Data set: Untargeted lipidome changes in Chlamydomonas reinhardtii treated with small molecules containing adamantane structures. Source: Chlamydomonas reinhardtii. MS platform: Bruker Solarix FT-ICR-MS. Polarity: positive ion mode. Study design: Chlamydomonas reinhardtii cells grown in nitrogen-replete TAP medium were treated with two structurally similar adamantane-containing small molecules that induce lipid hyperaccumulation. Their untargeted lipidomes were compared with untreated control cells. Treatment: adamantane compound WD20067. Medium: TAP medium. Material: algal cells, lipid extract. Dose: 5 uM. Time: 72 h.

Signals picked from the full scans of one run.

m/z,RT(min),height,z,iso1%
1508.821,21.33,4.5e7,1,49
926.551,21.43,1.8e7,1,53
926.493,21.44,1.3e7,1,57
1510.825,21.52,2.7e7,1,93
765.486,21.53,4.8e7,1,26
1510.934,21.53,4.7e7,1,93
764.437,21.53,3.9e7,1,53
1510.512,21.53,1.5e7,1,90
798.562,21.53,1.2e7,-,-
765.464,21.54,3.9e7,1,31
929.513,21.71,4.9e7,1,34
928.565,21.76,1.7e8,1,53
928.406,21.76,5.7e7,1,53
464.254,21.77,2.6e7,2,49
1674.873,21.77,2.4e7,1,96
928.474,21.79,7.7e7,1,51
1674.998,21.79,3.5e7,1,99
464.272,21.79,1.4e7,2,45
764.401,21.81,9.9e7,-,-
1510.722,21.85,4.1e7,1,93
1515.900,21.85,1.5e7,1,92
766.493,21.86,2.6e7,1,23
954.484,21.86,2.0e7,1,54
254.839,21.86,1.4e7,-,-
764.485,21.87,5.4e8,-,-
1510.945,21.87,2.6e8,1,97
382.253,21.87,6.5e7,-,-
382.736,21.87,4.1e7,2,27
832.546,21.87,1.8e7,1,55
1701.011,21.87,1.3e7,1,102
832.496,21.87,1.2e7,1,62
191.130,21.87,1.2e7,-,-
765.404,21.88,5.9e7,-,-
1510.517,21.88,4.3e7,3,234
1511.520,21.88,4.0e7,3,226
954.581,21.88,3.9e7,1,53
382.277,21.88,2.3e7,-,-
1512.521,21.88,2.2e7,3,240
755.394,21.88,1.3e7,2,86
755.497,21.88,1.2e7,2,89
765.514,21.89,1.4e8,1,26
765.453,21.89,1.4e8,1,26
382.749,21.89,2.5e7,2,24
254.842,21.89,2.1e7,3,25
254.848,21.89,1.8e7,-,-
382.288,21.90,1.3e7,-,-
765.488,21.91,8.7e7,-,-
382.236,21.94,6.3e7,-,-
834.488,21.97,2.9e7,1,54
834.438,21.97,2.2e7,1,45
1581.939,21.97,1.4e7,1,61
834.513,21.99,3.1e7,1,50
834.383,21.99,1.7e7,1,49
766.488,22.20,4.6e7,1,44
766.414,22.20,3.6e7,1,47
383.242,22.20,1.7e7,2,41
1514.969,22.20,1.3e7,1,91
767.525,22.21,2.2e7,-,-
932.523,22.41,1.7e7,1,24
766.495,22.46,2.0e7,1,40
930.542,22.48,1.5e8,1,44
930.421,22.48,7.9e7,1,55
465.262,22.48,3.7e7,2,52
1843.059,22.48,1.7e7,1,116
465.293,22.48,1.7e7,-,-
930.493,22.49,1.1e8,1,50
465.281,22.49,2.0e7,2,49
930.579,22.50,2.1e8,1,53
792.536,22.52,1.4e7,1,51
1679.029,22.52,1.4e7,1,98
792.505,22.52,1.2e7,1,51
903.496,22.54,1.5e7,-,-
903.532,22.55,4.0e7,1,63
956.594,22.55,3.8e7,1,57
956.499,22.55,2.0e7,1,57
956.425,22.55,1.5e7,1,55
910.511,22.56,2.5e7,1,47
836.531,22.57,1.3e7,1,52
766.566,22.60,1.4e7,-,-
766.525,22.65,1.6e8,1,47
766.495,22.65,9.4e7,1,42
766.457,22.65,4.9e7,1,46
1514.976,22.65,3.9e7,1,94
383.261,22.65,1.3e7,2,39
766.415,22.66,5.5e7,1,45
383.242,22.66,2.6e7,2,41
1655.932,22.68,1.8e7,1,124
992.573,22.68,1.4e7,1,74
726.509,22.73,4.0e7,1,48
726.465,22.75,1.2e7,1,48
908.456,22.81,7.2e7,-,-
909.457,22.85,3.3e7,-,-
453.718,22.85,2.5e7,-,-
907.453,22.86,1.1e8,-,-
1816.922,22.87,1.3e7,-,-
454.219,22.88,1.7e7,-,-
768.541,22.89,8.6e7,1,47
768.496,22.89,6.1e7,1,48
768.430,22.89,3.3e7,1,46
909.407,22.89,2.7e7,1,41
1658.944,22.89,2.0e7,1,72
384.250,22.89,1.3e7,2,42
1813.917,22.91,1.6e7,1,151
836.599,22.91,1.4e7,1,57
1651.907,22.92,1.3e7,1,118
907.406,22.95,7.6e7,1,70
907.338,22.95,5.6e7,1,75
910.495,22.95,2.0e7,-,-
907.489,23.00,1.6e8,1,74
453.735,23.00,1.3e7,-,-
1718.956,23.03,1.7e7,1,122
940.517,23.05,1.5e7,-,-
939.514,23.08,2.1e7,-,-
812.408,23.09,5.0e7,1,44
406.243,23.09,2.0e7,2,38
1606.973,23.09,1.3e7,1,92
812.531,23.10,1.5e8,1,46
932.560,23.10,5.0e7,-,-
1641.028,23.10,1.8e7,1,116
812.502,23.11,1.0e8,1,42
932.597,23.17,2.1e8,1,54
932.511,23.17,1.2e8,1,47
932.437,23.17,6.4e7,1,56
466.270,23.17,3.0e7,2,51
466.289,23.17,2.1e7,2,42
466.308,23.17,1.3e7,2,46
838.515,23.19,2.8e7,1,50
838.469,23.20,1.4e7,1,49
794.553,23.20,1.3e7,1,46
838.545,23.21,4.7e7,1,45
903.531,23.21,2.5e7,1,60
838.413,23.21,1.5e7,1,49
932.559,23.22,7.8e7,-,-
748.552,23.24,2.1e7,1,52
958.516,23.24,1.8e7,1,56
958.439,23.24,1.3e7,1,55
958.610,23.26,3.6e7,1,52
748.528,23.29,1.4e7,1,44
750.568,23.30,1.8e7,1,47
958.568,23.30,1.3e7,-,-
768.517,23.31,1.2e7,1,46
750.543,23.33,1.5e7,1,44
776.556,23.40,1.4e7,1,57
776.581,23.44,1.9e7,1,51
750.516,23.44,1.2e7,1,52
855.518,23.46,1.3e7,-,-
754.495,23.48,2.5e7,-,-
577.491,23.49,1.4e7,1,42
855.509,23.50,1.6e7,-,-
1690.898,23.50,1.2e7,1,98
770.532,23.51,5.8e7,1,53
776.557,23.51,1.2e7,-,-
854.547,23.53,8.2e7,1,47
770.445,23.53,3.4e7,1,46
854.412,23.53,3.1e7,1,48
577.507,23.53,1.9e7,1,39
385.257,23.53,1.5e7,2,45
427.249,23.53,1.4e7,2,47
1691.018,23.54,2.5e7,1,100
1607.019,23.54,1.8e7,1,101
770.557,23.55,8.9e7,1,48
770.494,23.55,3.5e7,1,46
1523.040,23.55,1.2e7,1,90
854.473,23.57,4.7e7,1,46
837.524,23.57,1.9e7,-,-
1600.989,23.58,2.9e7,1,94
728.526,23.59,3.2e7,1,50
754.483,23.59,3.2e7,1,46
754.434,23.59,2.5e7,1,50
764.525,23.60,2.9e7,1,46
754.541,23.61,1.1e8,1,48
871.546,23.61,6.5e7,1,57
871.402,23.61,1.6e7,1,60
978.602,23.61,1.3e7,1,81
871.469,23.62,3.0e7,1,57
764.500,23.62,2.1e7,1,47
754.517,23.63,5.2e7,1,45
1645.984,23.63,1.7e7,-,-
575.492,23.63,1.2e7,1,40
1646.993,23.65,5.5e7,1,105
1639.954,23.65,3.9e7,1,118
1729.982,23.67,1.5e7,1,116
756.549,23.68,1.4e7,1,20
893.485,23.70,7.7e7,1,62
934.388,23.72,1.5e7,1,57
934.527,23.73,1.1e8,1,47
934.452,23.74,5.5e7,1,56
467.296,23.74,1.9e7,2,47
934.618,23.75,1.3e8,1,52
934.580,23.75,1.1e8,1,50
467.278,23.75,3.0e7,2,56
895.483,23.79,2.4e7,-,-
978.566,23.79,1.3e7,1,77
1615.953,23.80,1.3e7,1,111
766.539,23.83,2.3e7,1,44
885.527,23.87,2.2e7,1,58
885.442,23.87,1.6e7,1,63
1641.973,23.88,4.9e7,1,114
885.495,23.88,1.5e7,1,60
1777.964,23.89,1.6e7,1,130
